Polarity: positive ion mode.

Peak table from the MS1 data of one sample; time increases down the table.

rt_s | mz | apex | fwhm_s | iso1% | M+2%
973 | 676.651 | 1.3e2 | 17 | - | -
973 | 555.556 | 1.2e2 | 14 | - | -
973 | 451.386 | 1.0e2 | 7 | - | -
973 | 704.667 | 7.3e1 | 4 | - | -
973 | 471.355 | 6.1e1 | 9 | - | -
973 | 186.984 | 5.9e1 | 17 | - | -
973 | 217.105 | 5.8e1 | 17 | - | -
973 | 368.311 | 5.7e1 | 12 | - | -
973 | 716.687 | 4.9e1 | 6 | - | -
973 | 223.989 | 4.8e1 | 11 | - | -
973 | 747.551 | 4.7e1 | 9 | - | -
974 | 575.516 | 1.5e2 | 6 | - | -
974 | 447.357 | 1.3e2 | 35 | - | -
974 | 599.501 | 1.2e2 | 5 | - | -
974 | 437.374 | 1.2e2 | 25 | - | -
974 | 684.589 | 1.1e2 | 4 | - | -
974 | 489.406 | 1.1e2 | 13 | - | -
974 | 483.452 | 1.1e2 | 10 | - | -
974 | 569.575 | 9.7e1 | 7 | - | -
974 | 542.550 | 8.3e1 | 4 | - | -
974 | 641.553 | 8.1e1 | 11 | - | -
974 | 349.277 | 5.8e1 | 3 | - | -
974 | 471.462 | 5.2e1 | 4 | - | -
974 | 721.670 | 5.2e1 | 4 | - | -
974 | 378.308 | 4.2e1 | 7 | - | -
974 | 650.636 | 1.5e2 | 57 | - | -
974 | 557.460 | 1.2e2 | 5 | - | -
974 | 377.296 | 9.1e1 | 26 | - | -
974 | 696.631 | 6.9e1 | 4 | - | -
974 | 365.284 | 6.8e1 | 31 | - | -
974 | 409.348 | 6.7e1 | 4 | - | -
975 | 595.578 | 1.4e2 | 7 | - | -
975 | 598.520 | 1.4e2 | 9 | - | -
975 | 609.599 | 1.2e2 | 11 | - | -
975 | 647.606 | 1.1e2 | 20 | - | -
975 | 441.346 | 9.2e1 | 5 | - | -
975 | 439.391 | 9.0e1 | 5 | - | -
975 | 758.576 | 4.3e1 | 4 | - | -
975 | 505.439 | 1.3e2 | 7 | - | -
975 | 513.405 | 1.1e2 | 25 | - | -
